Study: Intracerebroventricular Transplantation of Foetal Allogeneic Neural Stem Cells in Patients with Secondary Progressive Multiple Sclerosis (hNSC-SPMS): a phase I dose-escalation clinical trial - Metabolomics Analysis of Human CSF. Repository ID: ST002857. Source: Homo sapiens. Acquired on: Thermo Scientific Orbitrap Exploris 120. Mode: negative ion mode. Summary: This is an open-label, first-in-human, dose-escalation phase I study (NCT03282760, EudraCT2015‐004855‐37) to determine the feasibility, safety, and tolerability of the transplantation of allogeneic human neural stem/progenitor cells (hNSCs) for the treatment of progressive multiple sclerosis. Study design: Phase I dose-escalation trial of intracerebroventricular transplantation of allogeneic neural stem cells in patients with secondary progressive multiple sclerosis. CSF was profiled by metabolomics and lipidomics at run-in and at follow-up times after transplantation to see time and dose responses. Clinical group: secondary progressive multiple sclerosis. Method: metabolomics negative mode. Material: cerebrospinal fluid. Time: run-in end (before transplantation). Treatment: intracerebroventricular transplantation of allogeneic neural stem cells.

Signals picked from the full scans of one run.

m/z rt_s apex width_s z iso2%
562.9255 45 4.0e5 7 - -
630.9596 45 3.8e5 7 - -
529.9403 45 3.7e5 7 - -
614.9289 45 3.2e5 8 - -
347.0199 45 3.1e5 7 - -
302.9477 45 3.0e5 5 - -
850.8757 45 2.9e5 7 - -
573.9559 45 2.8e5 4 - -
802.8954 45 2.5e5 6 - -
397.9751 45 2.4e5 8 - -
936.9123 45 2.4e5 7 - -
720.8931 45 2.2e5 6 - -
916.8478 45 2.2e5 5 - -
844.8781 45 2.2e5 5 - -
633.4502 45 2.2e5 4 - -
714.8645 45 2.0e5 4 - -
884.8989 45 2.0e5 6 - -
836.8596 45 1.9e5 3 - -
734.9285 45 1.9e5 3 - -
604.4296 45 1.7e5 4 - -
376.9067 45 1.7e5 3 - -
378.9223 45 1.6e5 1 - -
622.9160 45 1.3e6 7 1 -
652.9442 45 5.6e5 6 - -
646.8774 45 4.8e5 5 - -
384.9508 45 3.9e5 8 - -
548.9290 45 3.8e5 6 - -
654.9210 45 3.6e5 4 - -
494.9487 45 3.4e5 8 - -
476.9574 45 3.3e5 6 - -
717.9074 45 3.3e5 6 - -
654.8925 45 3.2e5 4 - -
619.9302 45 2.8e5 6 - -
834.8440 45 2.5e5 6 - -
546.4744 45 2.1e5 5 - -
974.8881 45 1.9e5 2 - -
818.9267 45 1.9e5 6 - -
589.9301 45 6.6e5 5 - -
495.9464 45 3.5e5 6 - -
758.9090 45 3.3e5 5 - -
566.4706 45 2.7e5 6 - -
769.8813 45 2.4e5 3 - -
618.9225 45 2.4e5 5 - -
539.4665 45 1.7e5 4 - -
545.9728 46 7.2e5 5 - -
504.9710 46 5.8e5 5 - -
531.9571 46 3.0e5 3 - -
587.4760 46 2.3e5 5 - -
578.9289 46 2.1e5 4 - -
648.4737 46 2.0e5 3 - -
560.9091 46 2.0e5 4 - -
813.9065 46 1.8e5 2 - -
182.9887 46 1.0e6 6 - -
442.9927 46 5.6e5 8 - -
344.9582 46 5.5e5 8 - -
664.9255 46 5.5e5 6 - -
582.9223 46 3.8e5 7 - -
619.4527 46 3.0e5 5 - -
827.9219 46 2.7e5 6 - -
708.9405 46 2.6e5 4 - -
779.9145 46 2.6e5 6 - -
637.9215 46 2.5e5 6 - -
647.9438 46 2.4e5 4 - -
777.8975 46 2.4e5 4 - -
607.4724 46 2.3e5 4 - -
706.4283 46 2.3e5 3 - -
688.8863 46 2.2e5 6 - -
851.8839 46 2.2e5 3 - -
694.4480 46 2.1e5 2 - -
698.9178 46 2.0e5 3 - -
248.9854 46 1.5e5 4 - -
529.4337 46 1.4e5 2 - -
666.9424 46 1.1e6 7 - -
696.9890 46 9.5e5 7 - -
610.9353 46 8.5e5 5 - -
606.9705 46 8.3e5 4 - -
618.9510 46 8.2e5 6 - -
611.9433 46 7.5e5 6 2 -
810.8833 46 6.4e5 6 - -
663.9175 46 6.2e5 6 - -
570.9415 46 6.1e5 6 - -
524.9675 46 5.9e5 5 - -
772.9065 46 5.3e5 7 - -
738.9133 46 5.3e5 6 1 -
264.0159 46 5.2e5 7 - -
706.9350 46 5.1e5 7 - -
536.9479 46 5.1e5 6 - -
884.9564 46 5.0e5 6 1 -
673.9501 46 4.9e5 4 - -
509.9437 46 4.5e5 6 - -
683.9136 46 4.3e5 5 - -
678.9227 46 3.5e5 4 - -
626.9369 46 3.4e5 6 - -
730.8963 46 3.1e5 7 - -
791.8947 46 3.1e5 5 - -
599.4566 46 2.7e5 5 - -
741.9560 46 2.7e5 4 - -
278.9865 46 2.6e5 8 - -
688.9731 46 2.5e5 4 - -
712.9059 46 2.4e5 5 - -
660.9315 46 2.4e5 5 - -
594.9613 46 2.4e5 3 - -
578.4514 46 2.3e5 5 - -
565.9400 46 2.2e5 5 - -
712.9629 46 2.1e5 6 - -
601.9746 46 1.9e5 5 - -
653.4461 46 1.9e5 6 - -
668.8903 46 1.9e5 4 - -
631.9108 46 1.8e5 3 - -
624.4256 46 1.8e5 3 - -
429.0232 46 1.7e5 6 - -
519.9709 46 1.6e5 4 - -
654.9615 46 1.6e5 3 - -
651.9371 47 6.5e5 6 2 -
615.9082 47 3.0e5 6 - -
660.4541 47 2.7e5 5 - -
625.9404 47 2.6e5 6 - -
695.8945 47 2.4e5 4 - -
475.9503 47 2.4e5 2 - -
558.4550 47 2.4e5 5 - -
796.8678 47 2.3e5 6 - -
592.4489 47 2.1e5 3 - -
635.9912 47 2.1e5 2 - -
412.9926 47 1.6e5 4 - -
641.4651 47 1.2e5 2 - -
868.9251 47 6.9e5 6 - -
581.9144 47 4.2e5 5 - -
765.9169 47 2.8e5 6 - -
634.8964 47 2.6e5 6 - -
541.9202 47 2.4e5 6 - -
799.9105 47 2.3e5 4 - -
640.9357 47 2.1e5 3 - -
559.4629 47 2.1e5 5 - -
778.9343 47 1.9e5 6 - -
880.9062 47 1.6e5 3 - -
842.8884 47 1.6e5 5 - -
620.9677 47 5.5e5 6 - -
705.9256 47 4.9e5 6 - -
753.9363 47 3.2e5 6 - -
551.9532 47 2.7e5 7 - -
675.8980 47 2.7e5 5 - -
770.8888 47 2.4e5 4 - -
688.9450 47 2.1e5 3 - -
686.4322 47 1.9e5 4 - -
705.4208 47 1.8e5 4 - -
674.4520 47 1.7e5 4 - -
627.8889 47 1.7e5 4 - -
732.9028 47 1.7e5 3 - -
580.4681 47 1.7e5 3 - -
656.9968 47 1.4e6 8 - -
586.9742 47 8.4e5 6 - -
591.9471 47 7.2e5 6 - -
550.9459 47 7.0e5 7 2 -
632.9488 47 6.6e5 7 1 -
659.9521 47 6.5e5 6 - -
630.9316 47 6.3e5 6 - -
671.9329 47 6.1e5 6 - -
844.9639 47 5.7e5 6 - -
892.8861 47 5.1e5 6 - -
647.9715 47 4.9e5 6 - -
726.9322 47 4.7e5 5 - -
697.9114 47 4.5e5 5 - -
724.9156 47 4.1e5 5 - -
774.9416 47 3.6e5 2 1 -
645.9365 47 3.3e5 6 - -
806.9186 47 3.1e5 5 - -
307.0274 47 3.0e5 8 - -
767.9338 47 2.9e5 6 - -
820.9168 47 2.6e5 6 - -
749.9470 47 2.5e5 6 - -
227.1013 47 2.4e5 4 - -
885.8785 47 2.3e5 2 - -
852.8920 47 2.2e5 2 - -
823.8715 47 2.2e5 3 - -
681.4598 47 1.9e5 2 - -
826.8564 47 1.9e5 4 - -
795.9166 47 1.7e5 2 - -
806.9875 47 1.7e5 2 - -
729.9472 47 1.7e5 2 - -
494.9951 47 1.7e5 3 - -
570.9238 47 1.4e5 3 - -
786.9221 48 1.2e6 6 1 -
565.9688 48 8.3e5 6 - -
470.0327 48 7.7e5 8 - -
639.9564 48 7.4e5 6 1 -
685.9307 48 6.8e5 5 - -
579.9666 48 6.6e5 6 - -
692.9384 48 5.9e5 6 - -
733.9403 48 5.2e5 4 1 -
700.9540 48 5.1e5 4 - -
712.9344 48 5.0e5 4 - -
714.9517 48 4.9e5 2 - -
693.9457 48 4.6e5 6 - -
721.9576 48 4.2e5 6 1 -
950.9279 48 3.8e5 3 - -
716.8997 48 3.6e5 5 - -
668.9772 48 3.5e5 2 - -
667.9408 48 3.5e5 5 - -
661.9697 48 3.2e5 6 - -
926.9670 48 3.0e5 6 - -
757.9014 48 2.9e5 5 - -
798.9027 48 2.7e5 6 - -
697.9932 48 2.5e5 5 - -
672.9123 48 2.3e5 4 - -
715.0386 48 2.1e5 2 - -
638.9189 48 2.1e5 3 - -
691.9029 48 2.1e5 6 - -
707.9430 48 2.1e5 3 - -
594.9899 48 1.9e5 4 - -
648.9511 48 1.9e5 2 - -
966.9591 48 1.7e5 4 - -
623.8951 48 1.5e5 3 - -
552.9904 48 1.3e5 1 - -
762.9608 48 1.0e6 6 1 -
633.0355 48 9.2e5 3 1 -
627.9758 48 6.4e5 2 - -
738.9998 48 6.3e5 5 - -
485.0032 48 5.3e5 5 - -
746.9284 48 3.5e5 6 - -
567.0062 48 3.2e5 2 - -
821.0029 48 2.9e5 8 - -
693.4401 48 2.0e5 3 - -
794.9378 48 2.0e5 3 - -
628.4776 48 2.0e5 4 - -
649.9013 48 1.8e5 2 - -
773.9077 48 1.8e5 2 - -
630.9029 48 1.8e5 4 - -
589.9013 48 1.6e5 2 - -
544.9348 48 1.4e5 3 - -
900.9310 48 1.2e5 2 - -
403.0000 48 5.8e5 7 - -
590.9677 48 5.6e5 7 - -
614.9584 48 3.1e5 3 - -
672.9707 48 3.0e5 7 - -
658.0002 48 2.9e5 8 - -
388.9843 48 2.6e5 5 - -
808.9352 48 2.4e5 5 - -
659.9241 48 2.3e5 5 - -
709.9788 48 2.0e5 2 - -
566.9476 48 1.8e5 3 - -
306.9813 48 1.6e5 2 - -
570.4355 48 1.5e5 4 - -
213.0857 48 1.1e5 2 - -
508.9644 48 5.6e5 8 - -
576.9520 48 3.0e5 4 - -
585.9363 48 2.3e5 4 - -
736.9245 48 1.7e5 3 - -
524.9385 48 1.7e5 4 - -
599.9343 48 1.6e5 2 - -
836.8592 48 1.5e5 1 - -
713.4366 48 1.4e5 1 - -
548.9569 49 5.4e5 8 - -
607.9492 49 1.9e5 2 - -
196.9834 49 1.3e5 3 - -
744.8532 49 1.2e5 2 - -
532.9256 49 2.8e5 8 - -
452.9383 49 1.7e5 3 - -
596.8792 49 1.5e5 2 - -
600.9129 49 1.2e5 2 - -
215.0328 49 9.4e5 1 - -
173.0092 49 2.3e5 1 - -
450.9226 49 2.3e5 3 - -
556.8866 49 1.8e5 2 - -
370.9349 49 1.8e5 2 - -
638.8907 49 1.6e5 1 - -
752.8414 49 1.6e5 4 - -
508.9389 49 1.3e5 1 - -
792.8336 49 1.2e5 2 - -
672.8545 49 1.2e5 1 - -
145.0983 49 1.0e5 2 - -
352.9454 50 1.3e6 9 - -
272.9581 50 8.2e5 3 - -
420.9330 50 4.8e5 9 - -
156.9909 50 4.8e5 10 - -
564.8741 50 4.6e5 3 - -
302.9477 50 2.8e5 3 - -
526.8974 50 2.8e5 2 - -
670.8384 50 2.6e5 2 - -
217.0298 50 2.4e5 2 - -
604.8668 50 2.4e5 4 - -
94.9806 50 2.1e5 3 - -
490.9150 50 2.0e5 2 - -
632.8616 50 1.7e5 2 - -
714.8650 50 1.6e5 2 - -
662.8508 50 1.5e5 1 - -
104.9539 50 1.5e5 2 - -
436.9068 50 1.3e5 2 - -
142.9752 50 1.2e5 4 - -
488.9203 50 1.1e5 2 - -
620.8405 50 1.1e5 2 - -
326.9662 50 1.1e5 2 - -
840.7562 50 1.0e5 2 - -
100.9336 50 1.0e5 1 - -
768.8147 50 9.2e4 2 - -
435.9520 50 9.0e4 2 - -
590.8513 50 8.6e4 2 - -
135.0299 50 8.4e4 3 - -
800.7640 50 7.7e4 2 - -
702.8437 50 7.0e4 1 - -
392.9380 50 9.3e5 3 1 -
458.9099 50 6.0e5 3 1 -
226.9964 50 4.5e5 1 - -
498.9024 50 3.7e5 3 - -
173.1044 50 3.5e5 5 - -
460.9255 50 3.3e5 2 - -
612.7964 50 2.8e5 2 - -
444.8941 50 2.8e5 2 - -
628.8278 50 2.6e5 2 - -
474.8838 50 2.2e5 3 - -
734.7923 50 2.0e5 2 - -
550.8583 50 1.7e5 2 - -
694.8000 50 1.7e5 2 - -
710.8306 50 1.6e5 2 - -
514.8762 50 1.6e5 2 - -
566.8898 50 1.5e5 2 - -
484.8866 50 1.5e5 2 - -
580.8481 50 1.4e5 2 - -
258.9424 50 1.3e5 2 - -
287.9771 50 1.3e5 3 - -
144.9754 50 1.3e5 2 - -
406.9172 50 1.2e5 2 - -
750.7656 50 1.2e5 1 - -
686.8128 50 1.2e5 1 - -
476.8994 50 1.2e5 2 - -
206.9289 50 1.0e5 5 - -
145.0619 50 9.8e4 6 - -
426.9355 50 9.7e4 3 - -
129.0192 50 8.6e4 1 - -
446.9096 50 8.2e4 1 - -
882.7664 50 7.4e4 2 - -
233.9690 50 7.2e4 2 - -
542.8713 50 7.1e4 2 - -
85.0293 50 6.9e4 2 - -
243.0622 50 6.7e4 2 - -
190.9550 50 7.1e5 4 - -
244.9631 50 4.1e5 4 - -
378.9222 50 3.8e5 2 - -
588.8354 50 3.2e5 2 - -
522.8635 50 2.8e5 2 - -
368.9193 50 2.5e5 3 - -
506.8323 50 2.1e5 2 - -
362.8911 50 1.8e5 2 - -
546.8248 50 1.7e5 2 - -
440.8605 50 1.6e5 2 - -
652.7891 50 1.4e5 2 - -
604.8094 50 1.4e5 2 - -
286.8905 50 1.4e5 3 - -
94.9251 50 1.3e5 28 - -
824.7251 50 1.3e5 2 - -
386.9427 50 1.2e5 3 - -
628.7706 50 1.2e5 2 - -
450.8966 50 1.1e5 3 - -
402.8835 50 1.1e5 2 - -
394.8963 50 9.9e4 2 - -
350.8699 50 9.3e4 3 - -
710.7742 50 8.3e4 2 - -
270.9424 50 1.4e6 3 - -
310.9350 50 1.2e6 3 1 -
228.9318 50 9.6e5 3 - -
376.9067 50 6.7e5 3 - -
416.8993 50 5.0e5 3 - -
338.9297 50 4.5e5 3 - -
334.8962 50 4.4e5 3 - -
268.9244 50 4.0e5 2 - -
400.8678 50 4.0e5 2 - -
482.8710 50 3.7e5 3 - -
286.9164 50 3.0e5 4 - -
256.9268 50 3.0e5 3 - -
326.9089 50 2.7e5 3 - -
296.9193 50 2.6e5 3 - -
408.9119 50 2.0e5 3 - -
392.8806 50 2.0e5 3 - -
328.9012 50 2.0e5 4 - -
432.8732 50 1.6e5 2 - -
718.7609 50 1.5e5 2 - -
498.8450 50 1.5e5 2 - -
246.8979 50 1.4e5 4 - -
410.9040 50 1.4e5 4 - -
538.8375 50 1.3e5 2 - -
312.9143 50 1.3e5 3 - -
468.8550 50 1.1e5 2 - -
416.8419 50 9.7e4 2 - -
516.8684 50 9.1e4 3 - -
166.9574 50 8.6e4 4 - -
840.6988 50 6.7e4 2 - -
162.9601 51 1.2e6 4 - -
220.9446 51 3.8e5 4 - -
294.9036 51 2.4e5 3 - -
244.9057 51 1.9e5 4 - -
140.9782 51 1.4e5 4 - -
178.9340 51 1.3e5 5 - -
230.9475 51 1.2e5 3 - -
434.8653 51 1.2e5 2 - -
264.9263 51 1.1e5 5 - -
306.9369 51 7.4e4 4 - -
150.9625 51 7.3e4 4 - -
474.8579 51 7.0e4 3 - -
180.9262 51 2.9e5 5 - -
344.9322 51 1.6e5 4 - -
368.8935 51 1.6e5 3 - -
